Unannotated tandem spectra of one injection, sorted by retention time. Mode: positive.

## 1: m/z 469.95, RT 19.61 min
"M/Z","relative abundance"
"89.059","100"
"133.085","82"
"149.023","23"
"164.919","81"
"177.113","69"
"180.890","29"
"180.901","42"
"184.888","24"
"283.177","70"
"441.300","41"
"443.186","40"
"443.207","53"
"455.308","89"
"459.180","53"

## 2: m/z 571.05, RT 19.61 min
"M/Z","relative abundance"
"89.059","27"
"133.082","50"
"177.111","19"
"269.146","20"
"327.198","28"
"517.369","75"
"518.375","36"
"527.312","100"
"528.305","27"
"528.324","21"
"533.354","39"
"535.236","18"
"551.209","20"
"561.407","30"

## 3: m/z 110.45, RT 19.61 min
"M/Z","relative abundance"
"51.021","19"
"55.054","72"
"58.064","100"
"59.071","29"
"62.928","40"
"64.925","12"
"65.037","32"
"67.053","50"
"77.036","32"
"79.052","38"
"80.972","17"
"81.067","13"
"91.053","40"
"93.045","15"

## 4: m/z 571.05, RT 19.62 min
"M/Z","relative abundance"
"89.057","37"
"133.082","38"
"177.115","15"
"269.143","17"
"327.203","46"
"517.376","69"
"518.382","24"
"527.302","100"
"528.308","24"
"531.242","19"
"533.354","35"
"535.230","17"
"551.206","16"
"561.394","18"

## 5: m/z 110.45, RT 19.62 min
"M/Z","relative abundance"
"51.021","21"
"55.054","69"
"57.067","12"
"58.064","100"
"59.072","27"
"62.928","35"
"65.037","36"
"67.052","49"
"77.037","38"
"79.052","34"
"80.972","17"
"81.068","13"
"91.051","39"
"93.043","15"

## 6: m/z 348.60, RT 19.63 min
"M/Z","relative abundance"
"89.057","24"
"105.069","18"
"164.916","22"
"164.919","37"
"203.050","19"
"210.109","85"
"215.023","21"
"251.048","22"
"324.322","24"
"324.330","24"
"326.967","19"
"327.079","100"
"328.080","24"
"340.357","17"

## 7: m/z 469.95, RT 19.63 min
"M/Z","relative abundance"
"89.057","71"
"133.082","69"
"164.916","32"
"177.109","24"
"180.890","12"
"283.177","100"
"284.182","12"
"441.303","26"
"443.195","18"
"443.233","14"
"455.311","21"
"459.183","25"
"465.325","11"
"468.383","14"

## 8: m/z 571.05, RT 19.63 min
"M/Z","relative abundance"
"89.057","44"
"133.084","56"
"164.918","18"
"177.113","25"
"269.146","23"
"327.206","48"
"517.369","100"
"518.376","28"
"527.305","99"
"528.299","27"
"531.242","19"
"533.335","41"
"533.351","49"
"561.400","20"

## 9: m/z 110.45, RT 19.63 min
"M/Z","relative abundance"
"51.022","20"
"55.054","68"
"58.064","100"
"59.071","24"
"62.928","38"
"65.036","35"
"67.053","47"
"77.037","38"
"79.052","30"
"80.971","15"
"81.067","12"
"91.053","38"
"91.055","27"
"93.042","16"

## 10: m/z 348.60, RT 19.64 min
"M/Z","relative abundance"
"89.059","31"
"89.062","22"
"98.982","22"
"98.985","27"
"105.072","22"
"164.919","30"
"164.926","20"
"210.105","52"
"210.109","59"
"251.048","22"
"324.322","23"
"327.079","100"
"327.091","26"
"328.080","25"

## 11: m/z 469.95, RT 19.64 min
"M/Z","relative abundance"
"57.068","15"
"89.059","89"
"133.084","100"
"164.919","40"
"177.111","25"
"180.893","15"
"283.177","85"
"284.184","17"
"441.300","21"
"443.183","16"
"443.207","26"
"448.275","16"
"455.311","23"
"459.189","32"

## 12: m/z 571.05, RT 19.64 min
"M/Z","relative abundance"
"89.057","32"
"133.085","44"
"164.925","19"
"177.111","19"
"327.203","31"
"517.369","100"
"518.375","27"
"519.261","22"
"527.309","98"
"528.308","32"
"531.236","25"
"531.252","29"
"533.341","37"
"534.353","30"

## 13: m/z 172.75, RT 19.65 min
"M/Z","relative abundance"
"55.054","81"
"57.032","9"
"57.068","11"
"67.053","100"
"69.068","9"
"70.064","9"
"77.037","15"
"79.054","21"
"81.068","19"
"83.084","9"
"91.053","23"
"93.069","15"
"107.083","9"
"109.098","30"

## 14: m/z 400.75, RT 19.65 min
"M/Z","relative abundance"
"89.057","24"
"89.061","26"
"164.916","55"
"164.921","64"
"180.895","31"
"186.913","24"
"283.252","25"
"283.262","80"
"283.266","100"
"284.271","25"
"311.289","22"
"311.299","22"
"327.074","22"
"399.182","26"

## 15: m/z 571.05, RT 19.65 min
"M/Z","relative abundance"
"89.059","55"
"133.085","56"
"164.921","21"
"177.113","30"
"269.148","22"
"327.201","57"
"517.366","90"
"518.372","34"
"519.261","26"
"527.305","100"
"528.312","32"
"533.347","44"
"534.346","22"
"535.229","22"

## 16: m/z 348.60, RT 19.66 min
"M/Z","relative abundance"
"98.984","25"
"105.067","27"
"164.919","23"
"192.095","23"
"210.109","100"
"251.041","24"
"324.322","27"
"324.327","40"
"324.335","24"
"327.076","91"
"327.081","97"
"327.088","28"
"327.094","24"
"328.079","27"

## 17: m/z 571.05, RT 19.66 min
"M/Z","relative abundance"
"89.060","21"
"133.082","31"
"164.919","26"
"327.205","30"
"517.372","100"
"518.362","26"
"527.311","82"
"528.305","24"
"528.318","22"
"531.238","24"
"531.255","21"
"533.347","53"
"535.235","25"
"551.212","30"

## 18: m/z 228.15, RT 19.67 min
"M/Z","relative abundance"
"55.052","91"
"57.068","100"
"67.053","62"
"77.036","81"
"79.052","57"
"81.070","52"
"88.076","52"
"91.054","81"
"93.069","69"
"95.081","67"
"105.067","54"
"119.084","57"
"215.122","49"
"215.126","50"

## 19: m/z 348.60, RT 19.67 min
"M/Z","relative abundance"
"73.046","16"
"89.056","22"
"98.982","18"
"105.069","21"
"164.919","26"
"186.909","16"
"192.099","22"
"203.049","24"
"210.111","81"
"251.043","21"
"324.324","27"
"327.078","100"
"328.084","27"
"340.367","19"

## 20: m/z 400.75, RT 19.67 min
"M/Z","relative abundance"
"164.914","29"
"164.921","65"
"164.926","42"
"164.930","35"
"283.259","53"
"283.264","100"
"283.273","29"
"284.264","23"
"311.289","28"
"311.297","27"
"327.081","30"
"383.190","24"
"399.168","22"
"399.173","23"

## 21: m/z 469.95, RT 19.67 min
"M/Z","relative abundance"
"89.058","92"
"133.084","91"
"164.917","43"
"177.112","38"
"180.889","18"
"283.176","100"
"284.177","41"
"306.857","14"
"441.296","28"
"443.197","20"
"443.212","31"
"443.336","14"
"455.313","38"
"459.174","38"

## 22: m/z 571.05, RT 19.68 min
"M/Z","relative abundance"
"89.057","48"
"133.082","78"
"164.919","19"
"177.111","31"
"327.195","58"
"517.369","100"
"518.365","27"
"518.378","28"
"519.257","22"
"527.314","48"
"531.235","25"
"531.261","24"
"533.347","48"
"535.232","19"

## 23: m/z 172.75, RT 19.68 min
"M/Z","relative abundance"
"55.054","72"
"57.068","12"
"62.926","8"
"67.053","100"
"69.068","10"
"77.036","12"
"79.052","19"
"81.068","19"
"83.084","10"
"91.053","21"
"93.069","12"
"93.072","9"
"95.084","9"
"109.100","23"

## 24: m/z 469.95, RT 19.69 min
"M/Z","relative abundance"
"89.058","100"
"133.082","49"
"164.917","37"
"177.113","21"
"180.897","15"
"283.174","91"
"322.832","12"
"441.297","18"
"443.204","17"
"455.317","34"
"456.321","17"
"457.338","16"
"459.177","24"
"459.189","20"

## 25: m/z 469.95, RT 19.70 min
"M/Z","relative abundance"
"89.060","57"
"133.084","100"
"164.919","76"
"164.930","36"
"177.111","29"
"180.891","71"
"283.169","95"
"441.299","53"
"443.201","70"
"445.298","31"
"455.317","56"
"456.315","33"
"457.320","35"
"459.174","67"

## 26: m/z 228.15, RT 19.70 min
"M/Z","relative abundance"
"55.054","100"
"57.069","79"
"67.052","51"
"69.069","58"
"77.037","69"
"79.052","47"
"89.060","74"
"91.053","80"
"93.069","78"
"95.083","65"
"105.067","62"
"111.044","42"
"155.069","40"
"215.122","46"

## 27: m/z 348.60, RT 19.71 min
"M/Z","relative abundance"
"89.057","19"
"98.982","21"
"153.069","23"
"164.919","19"
"164.923","20"
"192.095","19"
"192.099","23"
"210.103","42"
"210.111","76"
"215.025","20"
"327.079","100"
"327.084","73"
"328.082","21"
"328.087","19"

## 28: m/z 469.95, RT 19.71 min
"M/Z","relative abundance"
"89.060","70"
"133.084","100"
"164.919","66"
"177.111","46"
"180.886","23"
"180.897","27"
"283.177","77"
"441.288","31"
"441.300","36"
"443.198","35"
"443.216","36"
"445.281","25"
"455.314","51"
"459.174","61"

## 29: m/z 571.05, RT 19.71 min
"M/Z","relative abundance"
"89.056","61"
"133.085","100"
"164.921","23"
"177.111","37"
"327.200","94"
"328.202","18"
"371.219","18"
"512.422","18"
"517.369","72"
"518.372","28"
"527.308","26"
"531.245","19"
"533.351","40"
"535.236","19"

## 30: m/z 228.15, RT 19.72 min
"M/Z","relative abundance"
"55.051","87"
"55.055","53"
"57.068","100"
"57.071","49"
"69.068","54"
"77.037","84"
"79.052","54"
"79.055","52"
"89.056","60"
"89.059","73"
"91.053","49"
"93.069","76"
"95.087","48"
"111.042","49"

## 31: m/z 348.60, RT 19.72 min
"M/Z","relative abundance"
"98.985","43"
"164.917","22"
"203.052","17"
"210.109","71"
"210.113","63"
"324.332","18"
"327.074","83"
"327.084","100"
"327.089","42"
"327.099","18"
"328.072","20"
"328.082","27"
"328.090","26"
"340.359","20"

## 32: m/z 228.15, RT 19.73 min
"M/Z","relative abundance"
"55.051","56"
"55.054","75"
"57.068","92"
"58.064","49"
"77.036","67"
"77.038","73"
"79.052","67"
"81.067","55"
"89.057","91"
"89.060","74"
"91.051","61"
"91.054","62"
"93.069","100"
"95.083","51"

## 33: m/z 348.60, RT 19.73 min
"M/Z","relative abundance"
"164.923","22"
"186.911","19"
"192.099","27"
"210.101","21"
"210.105","64"
"210.109","72"
"210.113","53"
"215.023","24"
"324.327","24"
"327.073","92"
"327.081","100"
"327.094","24"
"328.079","29"
"340.362","26"

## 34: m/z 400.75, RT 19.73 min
"M/Z","relative abundance"
"89.062","29"
"133.084","34"
"164.914","44"
"164.917","79"
"180.891","29"
"184.887","31"
"186.911","44"
"283.247","29"
"283.259","100"
"283.264","97"
"283.269","74"
"284.266","32"
"385.226","30"
"399.176","31"

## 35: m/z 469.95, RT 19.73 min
"M/Z","relative abundance"
"89.057","74"
"133.082","68"
"164.921","82"
"177.111","35"
"180.893","46"
"283.174","93"
"441.299","46"
"443.203","45"
"443.215","39"
"443.245","38"
"445.292","35"
"448.274","40"
"455.313","76"
"459.183","100"

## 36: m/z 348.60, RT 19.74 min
"M/Z","relative abundance"
"98.981","16"
"98.984","17"
"98.986","16"
"164.919","24"
"210.107","52"
"210.117","20"
"251.043","19"
"251.048","16"
"324.319","16"
"324.324","31"
"327.076","100"
"327.081","78"
"327.091","32"
"328.079","23"

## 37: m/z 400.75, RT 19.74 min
"M/Z","relative abundance"
"89.058","36"
"133.082","40"
"133.089","38"
"164.916","87"
"164.921","92"
"164.925","54"
"239.143","37"
"283.259","83"
"283.264","100"
"283.276","35"
"311.289","52"
"383.308","30"
"399.176","31"
"399.207","34"

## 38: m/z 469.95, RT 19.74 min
"M/Z","relative abundance"
"89.057","97"
"133.084","90"
"164.917","60"
"177.111","39"
"180.895","29"
"283.174","100"
"284.177","29"
"441.296","30"
"443.203","27"
"445.195","21"
"445.292","39"
"455.313","48"
"457.316","24"
"459.180","48"

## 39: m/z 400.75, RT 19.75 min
"M/Z","relative abundance"
"89.056","27"
"89.061","25"
"133.084","29"
"164.919","100"
"164.925","51"
"180.895","46"
"186.909","34"
"239.148","30"
"283.262","86"
"283.266","85"
"311.287","31"
"311.294","33"
"327.079","25"
"399.185","32"

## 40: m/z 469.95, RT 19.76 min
"M/Z","relative abundance"
"89.057","100"
"133.087","75"
"164.919","65"
"177.109","37"
"177.116","33"
"180.893","60"
"283.170","86"
"441.288","29"
"441.303","34"
"443.201","52"
"445.284","57"
"448.263","25"
"455.317","58"
"459.180","54"

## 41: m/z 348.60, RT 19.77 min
"M/Z","relative abundance"
"57.068","15"
"98.982","18"
"133.063","15"
"164.918","18"
"192.096","16"
"203.050","13"
"210.109","50"
"233.035","13"
"251.046","18"
"304.258","16"
"324.320","13"
"327.074","100"
"328.080","25"
"340.354","13"

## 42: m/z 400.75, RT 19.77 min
"M/Z","relative abundance"
"71.084","28"
"89.059","76"
"89.061","29"
"133.079","44"
"133.084","58"
"164.919","73"
"180.893","34"
"239.148","29"
"239.152","33"
"283.255","40"
"283.264","100"
"327.074","30"
"399.171","31"
"399.182","30"

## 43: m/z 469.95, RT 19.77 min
"M/Z","relative abundance"
"89.059","81"
"133.084","100"
"164.919","84"
"283.167","69"
"283.174","83"
"443.204","85"
"445.287","80"
"445.299","79"
"455.302","85"
"455.311","67"
"455.317","76"
"455.326","68"
"459.174","85"
"459.183","58"

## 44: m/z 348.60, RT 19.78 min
"M/Z","relative abundance"
"164.921","18"
"192.096","13"
"210.101","27"
"210.109","39"
"251.048","12"
"304.251","12"
"304.261","23"
"304.268","19"
"324.327","15"
"327.079","100"
"328.080","28"
"328.085","23"
"328.090","20"
"340.352","12"

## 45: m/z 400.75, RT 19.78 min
"M/Z","relative abundance"
"133.084","55"
"164.918","94"
"164.930","36"
"180.893","43"
"184.886","32"
"186.909","32"
"239.148","45"
"283.259","100"
"311.297","56"
"327.074","31"
"385.232","29"
"385.287","50"
"399.185","30"
"399.208","37"

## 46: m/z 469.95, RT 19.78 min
"M/Z","relative abundance"
"89.059","100"
"133.084","63"
"133.087","64"
"134.088","7"
"164.918","8"
"177.111","20"
"239.148","7"
"283.177","69"
"284.179","9"
"443.198","7"
"445.290","8"
"445.299","9"
"455.311","10"
"459.180","8"

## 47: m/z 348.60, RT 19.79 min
"M/Z","relative abundance"
"57.071","10"
"98.982","21"
"133.087","11"
"153.065","12"
"164.918","15"
"164.921","11"
"210.109","44"
"215.023","12"
"304.261","35"
"324.330","14"
"324.335","12"
"327.079","100"
"328.080","27"
"328.093","12"

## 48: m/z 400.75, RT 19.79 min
"M/Z","relative abundance"
"89.057","37"
"89.063","37"
"133.084","34"
"164.921","91"
"180.893","32"
"184.888","32"
"186.909","26"
"239.146","37"
"283.262","100"
"284.267","37"
"311.292","35"
"385.238","24"
"385.290","43"
"399.174","30"

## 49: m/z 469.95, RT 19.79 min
"M/Z","relative abundance"
"89.056","64"
"133.086","96"
"164.921","100"
"177.111","46"
"180.895","36"
"283.174","67"
"441.303","42"
"443.198","39"
"445.284","65"
"446.310","47"
"448.272","49"
"455.311","56"
"459.183","76"
"460.182","32"

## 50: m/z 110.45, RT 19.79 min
"M/Z","relative abundance"
"51.021","17"
"55.054","62"
"58.064","100"
"59.072","30"
"62.928","41"
"65.036","37"
"67.052","46"
"77.037","32"
"79.052","29"
"80.971","19"
"80.974","16"
"81.068","13"
"91.053","32"
"93.043","19"

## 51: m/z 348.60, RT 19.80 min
"M/Z","relative abundance"
"57.071","12"
"98.984","16"
"153.069","14"
"164.919","16"
"164.925","15"
"210.107","39"
"210.111","49"
"304.261","53"
"327.066","37"
"327.076","100"
"327.086","49"
"328.069","15"
"328.077","19"
"328.085","27"

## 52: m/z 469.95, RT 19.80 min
"M/Z","relative abundance"
"89.057","95"
"133.084","64"
"164.921","21"
"177.111","19"
"180.895","15"
"283.174","100"
"284.177","11"
"443.198","12"
"445.287","17"
"448.272","11"
"455.308","26"
"455.323","11"
"459.183","18"
"468.394","12"

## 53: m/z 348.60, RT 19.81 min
"M/Z","relative abundance"
"98.984","25"
"164.917","20"
"164.921","20"
"192.095","16"
"210.111","62"
"251.048","21"
"304.253","34"
"304.258","70"
"324.325","19"
"327.068","60"
"327.079","100"
"328.077","29"
"328.085","21"
"340.352","16"

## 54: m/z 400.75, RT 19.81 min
"M/Z","relative abundance"
"89.057","100"
"133.081","45"
"164.917","58"
"180.895","24"
"184.888","21"
"186.909","26"
"239.143","54"
"283.262","53"
"284.264","28"
"297.283","21"
"327.073","26"
"385.295","72"
"386.299","24"
"399.174","22"

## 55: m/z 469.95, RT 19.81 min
"M/Z","relative abundance"
"89.058","60"
"133.082","100"
"164.919","54"
"283.172","88"
"441.291","31"
"443.198","39"
"443.218","27"
"445.301","63"
"446.291","27"
"448.275","26"
"455.314","71"
"456.315","27"
"457.335","28"
"459.180","67"

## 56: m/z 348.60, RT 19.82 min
"M/Z","relative abundance"
"164.917","30"
"210.105","58"
"210.109","62"
"233.033","19"
"304.261","39"
"324.322","22"
"324.330","27"
"326.959","17"
"326.969","17"
"327.081","100"
"327.096","22"
"328.074","25"
"328.080","31"
"330.344","18"

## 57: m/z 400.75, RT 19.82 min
"M/Z","relative abundance"
"57.068","26"
"89.057","61"
"133.082","51"
"164.923","72"
"186.909","40"
"239.148","46"
"283.264","94"
"284.267","27"
"311.287","27"
"327.079","27"
"369.123","27"
"385.290","100"
"386.299","40"
"399.190","40"

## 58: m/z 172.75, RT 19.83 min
"M/Z","relative abundance"
"55.054","71"
"57.067","9"
"57.069","11"
"62.928","11"
"67.053","100"
"77.036","12"
"77.040","11"
"79.052","22"
"81.067","17"
"83.083","9"
"91.053","19"
"95.084","11"
"107.084","11"
"109.100","27"

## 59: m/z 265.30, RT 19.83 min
"M/Z","relative abundance"
"55.054","7"
"57.068","28"
"71.084","20"
"71.086","11"
"88.074","6"
"102.087","12"
"102.090","14"
"102.093","14"
"158.152","100"
"159.153","8"
"256.257","11"
"256.261","20"
"256.266","15"
"256.297","5"

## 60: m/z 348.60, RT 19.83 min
"M/Z","relative abundance"
"57.068","25"
"98.979","26"
"210.107","95"
"210.115","50"
"304.256","54"
"304.263","51"
"324.325","25"
"326.959","24"
"327.068","52"
"327.076","100"
"327.094","29"
"328.077","27"
"328.085","25"
"340.359","26"

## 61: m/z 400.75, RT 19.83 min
"M/Z","relative abundance"
"89.057","37"
"133.084","27"
"164.919","68"
"180.893","28"
"184.886","21"
"186.913","27"
"239.146","19"
"283.264","69"
"284.267","29"
"311.292","29"
"385.235","23"
"385.293","100"
"386.296","24"
"399.174","27"

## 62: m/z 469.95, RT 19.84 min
"M/Z","relative abundance"
"89.057","60"
"133.087","59"
"164.921","47"
"177.111","20"
"180.891","21"
"283.179","100"
"306.850","26"
"441.297","25"
"443.201","38"
"445.293","56"
"446.294","25"
"455.320","50"
"459.183","52"

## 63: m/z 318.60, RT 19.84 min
"M/Z","relative abundance"
"88.019","29"
"98.982","24"
"135.046","25"
"152.058","24"
"161.095","29"
"161.098","26"
"312.316","41"
"312.326","100"
"312.333","45"
"312.340","35"
"312.355","37"
"312.360","41"
"312.368","33"
"315.185","23"

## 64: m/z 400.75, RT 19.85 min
"M/Z","relative abundance"
"89.059","33"
"133.085","25"
"164.917","54"
"180.893","22"
"239.146","20"
"283.264","74"
"284.264","20"
"311.297","20"
"327.084","24"
"385.196","25"
"385.290","100"
"386.288","26"
"399.185","25"
"399.210","19"

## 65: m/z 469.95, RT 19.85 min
"M/Z","relative abundance"
"89.056","67"
"133.082","100"
"164.919","77"
"177.105","42"
"180.893","33"
"184.890","42"
"283.177","77"
"441.300","46"
"442.306","30"
"443.192","52"
"445.290","92"
"446.300","28"
"455.311","62"
"459.180","69"

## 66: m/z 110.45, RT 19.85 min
"M/Z","relative abundance"
"51.022","17"
"55.053","52"
"58.064","100"
"59.072","25"
"62.928","34"
"64.925","10"
"65.037","29"
"67.052","34"
"77.037","27"
"79.052","25"
"80.971","17"
"81.068","10"
"91.051","31"
"93.043","16"

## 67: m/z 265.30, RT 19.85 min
"M/Z","relative abundance"
"57.068","41"
"60.043","9"
"60.045","4"
"71.084","11"
"88.074","4"
"102.089","17"
"102.091","16"
"158.152","100"
"159.151","5"
"159.155","7"
"159.158","6"
"256.262","8"
"256.268","8"

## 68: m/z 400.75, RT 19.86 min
"M/Z","relative abundance"
"80.947","13"
"89.059","56"
"133.087","23"
"164.919","37"
"180.895","24"
"239.148","19"
"283.262","50"
"309.277","12"
"311.292","16"
"327.074","11"
"385.287","100"
"386.296","30"
"399.182","13"
"399.221","11"

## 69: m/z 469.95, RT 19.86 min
"M/Z","relative abundance"
"89.059","62"
"133.082","81"
"164.917","39"
"177.113","33"
"180.895","20"
"283.174","100"
"284.177","24"
"441.297","29"
"443.174","22"
"445.272","19"
"445.290","49"
"455.299","23"
"455.311","46"
"459.183","44"

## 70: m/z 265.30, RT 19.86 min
"M/Z","relative abundance"
"57.068","39"
"60.043","7"
"60.045","6"
"71.085","11"
"88.073","5"
"102.089","17"
"158.152","100"
"159.153","6"
"159.158","7"
"256.259","4"
"256.264","4"

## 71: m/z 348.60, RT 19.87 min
"M/Z","relative abundance"
"58.064","23"
"98.982","31"
"192.097","23"
"210.107","72"
"210.111","60"
"210.115","43"
"210.121","23"
"304.258","23"
"324.327","27"
"327.081","100"
"327.086","52"
"328.075","25"
"328.082","23"
"341.261","32"

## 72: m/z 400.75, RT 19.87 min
"M/Z","relative abundance"
"89.057","76"
"133.081","48"
"133.084","84"
"133.087","50"
"164.919","51"
"239.144","46"
"239.152","53"
"283.264","74"
"311.292","24"
"385.290","100"
"385.295","91"
"385.309","26"
"386.294","24"
"386.299","29"

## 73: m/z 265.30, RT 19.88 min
"M/Z","relative abundance"
"57.068","49"
"60.043","6"
"71.085","11"
"102.090","20"
"158.154","100"
"159.157","8"
"159.160","6"

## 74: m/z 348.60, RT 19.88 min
"M/Z","relative abundance"
"98.982","32"
"164.919","22"
"164.930","19"
"192.101","22"
"210.109","73"
"210.121","19"
"304.256","22"
"304.261","21"
"304.266","23"
"327.076","100"
"327.084","68"
"327.094","20"
"328.077","20"
"341.269","23"

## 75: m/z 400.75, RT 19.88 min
"M/Z","relative abundance"
"89.059","36"
"133.089","32"
"164.921","32"
"180.895","20"
"239.148","45"
"283.264","48"
"284.267","16"
"311.294","15"
"327.076","16"
"372.337","14"
"385.298","100"
"386.283","17"
"386.296","24"
"388.081","14"

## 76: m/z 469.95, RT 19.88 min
"M/Z","relative abundance"
"164.919","100"
"164.925","49"
"283.172","50"
"283.179","47"
"441.303","51"
"443.195","48"
"443.207","56"
"445.287","87"
"445.296","93"
"445.305","88"
"455.305","71"
"455.314","56"
"459.177","76"
"459.183","67"

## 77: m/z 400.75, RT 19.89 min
"M/Z","relative abundance"
"89.059","13"
"133.084","23"
"164.921","39"
"180.892","13"
"184.892","11"
"186.907","11"
"239.150","12"
"283.267","47"
"311.295","18"
"327.076","16"
"385.290","100"
"386.286","21"
"386.302","21"
"399.191","10"

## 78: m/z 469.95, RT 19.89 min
"M/Z","relative abundance"
"133.084","49"
"164.916","22"
"177.107","17"
"177.113","17"
"239.150","14"
"283.174","100"
"284.177","13"
"441.294","13"
"445.281","16"
"445.290","28"
"445.302","19"
"455.311","19"
"455.320","15"
"459.183","13"

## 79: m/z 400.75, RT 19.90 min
"M/Z","relative abundance"
"89.059","81"
"89.061","36"
"133.084","45"
"164.918","31"
"164.921","30"
"164.925","16"
"164.928","20"
"239.144","23"
"239.148","36"
"283.260","29"
"283.269","26"
"385.293","100"
"385.301","79"
"386.294","27"

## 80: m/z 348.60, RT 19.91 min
"M/Z","relative abundance"
"98.981","30"
"98.984","30"
"164.918","32"
"187.114","42"
"192.097","34"
"210.107","100"
"210.111","90"
"324.325","32"
"327.071","62"
"327.079","90"
"327.084","86"
"328.082","37"
"341.267","41"
"341.272","39"

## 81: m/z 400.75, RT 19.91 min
"M/Z","relative abundance"
"89.059","28"
"133.086","42"
"164.919","46"
"239.146","34"
"239.150","26"
"283.264","48"
"283.271","28"
"311.294","23"
"385.287","77"
"385.293","100"
"385.307","36"
"385.312","25"
"386.291","27"
"386.296","34"

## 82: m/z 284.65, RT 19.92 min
"M/Z","relative abundance"
"55.055","37"
"57.067","62"
"67.053","37"
"69.068","45"
"81.068","38"
"89.059","100"
"95.084","45"
"109.098","42"
"121.099","33"
"133.086","56"
"164.918","42"
"201.046","72"
"266.999","38"
"279.098","91"

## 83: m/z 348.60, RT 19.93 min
"M/Z","relative abundance"
"164.921","33"
"187.109","30"
"187.112","35"
"192.097","32"
"210.101","35"
"210.107","98"
"324.320","30"
"326.959","36"
"327.074","98"
"327.079","100"
"341.256","30"
"341.261","51"
"341.267","44"
"341.272","40"

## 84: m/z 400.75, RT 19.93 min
"M/Z","relative abundance"
"164.918","30"
"164.923","22"
"283.259","27"
"283.264","25"
"283.271","23"
"284.269","13"
"311.297","18"
"385.290","100"
"385.296","87"
"385.301","79"
"386.283","13"
"386.291","30"
"386.299","27"
"393.200","13"

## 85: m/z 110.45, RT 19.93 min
"M/Z","relative abundance"
"51.022","15"
"55.054","54"
"58.064","100"
"59.071","25"
"62.928","43"
"64.926","11"
"65.037","24"
"67.053","35"
"77.038","30"
"79.052","28"
"80.971","16"
"91.053","34"
"91.057","14"
"93.043","14"

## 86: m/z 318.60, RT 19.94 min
"M/Z","relative abundance"
"57.068","32"
"69.068","25"
"98.981","27"
"98.984","34"
"135.041","26"
"161.091","28"
"161.096","40"
"164.917","32"
"311.292","27"
"312.320","69"
"312.328","100"
"312.355","47"
"312.360","70"
"313.326","30"

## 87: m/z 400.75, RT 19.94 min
"M/Z","relative abundance"
"89.057","15"
"133.084","14"
"164.921","30"
"180.893","13"
"239.148","12"
"283.264","31"
"284.259","11"
"311.292","22"
"327.076","10"
"377.226","11"
"385.295","100"
"386.291","26"
"393.194","11"
"399.179","10"

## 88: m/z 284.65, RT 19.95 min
"M/Z","relative abundance"
"57.069","86"
"67.053","52"
"71.082","51"
"81.066","43"
"81.068","50"
"83.084","45"
"89.057","71"
"89.060","58"
"133.081","56"
"164.917","72"
"201.044","100"
"201.050","54"
"279.090","58"
"279.097","56"

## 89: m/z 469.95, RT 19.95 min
"M/Z","relative abundance"
"133.082","29"
"164.919","100"
"180.895","38"
"184.886","29"
"283.179","38"
"441.296","51"
"442.300","30"
"443.206","63"
"445.295","58"
"445.313","62"
"448.275","33"
"455.319","67"
"457.332","34"
"459.177","85"

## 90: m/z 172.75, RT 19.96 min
"M/Z","relative abundance"
"55.054","81"
"57.067","12"
"62.928","15"
"65.036","11"
"67.053","100"
"70.063","13"
"77.037","12"
"79.054","26"
"81.068","20"
"83.084","12"
"91.053","26"
"95.084","14"
"107.083","11"
"109.100","29"

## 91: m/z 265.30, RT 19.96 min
"M/Z","relative abundance"
"57.069","46"
"60.044","6"
"71.085","9"
"102.090","18"
"158.154","100"
"159.156","6"

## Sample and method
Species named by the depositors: Water
Preparation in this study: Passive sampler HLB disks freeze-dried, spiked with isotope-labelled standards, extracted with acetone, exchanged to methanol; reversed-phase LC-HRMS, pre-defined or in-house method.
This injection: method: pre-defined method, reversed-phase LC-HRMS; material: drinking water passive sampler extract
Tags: Network
